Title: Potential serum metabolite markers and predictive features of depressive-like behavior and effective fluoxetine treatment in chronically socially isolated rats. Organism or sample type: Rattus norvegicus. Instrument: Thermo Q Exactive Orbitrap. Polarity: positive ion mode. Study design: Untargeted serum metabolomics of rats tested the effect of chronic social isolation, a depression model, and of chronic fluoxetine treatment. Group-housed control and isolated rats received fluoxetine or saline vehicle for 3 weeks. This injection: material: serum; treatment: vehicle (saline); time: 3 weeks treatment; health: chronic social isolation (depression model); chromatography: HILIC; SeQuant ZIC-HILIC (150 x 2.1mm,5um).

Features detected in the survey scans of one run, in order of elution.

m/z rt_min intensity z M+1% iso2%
223.0744 15.31 8.6e4 - - -
151.0303 15.31 4.5e4 - - -
153.0390 15.31 4.2e4 - - -
211.0560 15.31 3.0e4 - - -
240.1007 15.31 2.7e4 - - -
224.0648 15.31 2.6e4 - - -
170.1171 15.31 2.4e4 - - -
238.0823 15.31 2.1e4 - - -
112.0867 15.31 1.8e4 - - -
189.0801 15.31 1.8e4 - - -
192.0614 15.37 5.5e5 - - -
196.1532 15.37 4.5e5 - - -
143.1177 15.37 4.0e5 - - -
210.1208 15.37 2.0e5 - - -
203.1388 15.37 1.8e5 - - -
206.0771 15.37 8.7e4 - - -
194.0591 15.37 8.7e4 - - -
285.1187 15.37 7.0e4 - - -
182.0089 15.37 3.0e4 - - -
296.9646 15.37 1.7e4 - - -
189.1344 15.42 1.2e6 - - -
260.1962 15.42 2.9e4 - - -
211.0673 15.42 2.6e4 - - -
202.1070 15.42 2.3e4 - - -
95.0437 15.42 1.9e4 - - -
112.0057 15.42 1.8e4 - - -
259.1394 15.48 1.1e5 - - -
168.0766 15.48 1.1e5 - - -
244.1287 15.48 5.6e4 - - -
232.1649 15.48 4.7e4 - - -
222.6440 15.48 4.1e4 - - -
222.1483 15.48 2.1e4 - - -
288.2023 15.53 3.3e5 - - -
83.0683 15.53 7.9e4 - - -
189.0729 15.53 5.1e4 - - -
413.2650 15.53 3.5e4 - - -
147.9833 15.53 1.9e4 - - -
144.9819 15.59 8.6e5 - - -
202.1546 15.59 5.0e4 - - -
113.9632 15.59 1.7e4 - - -
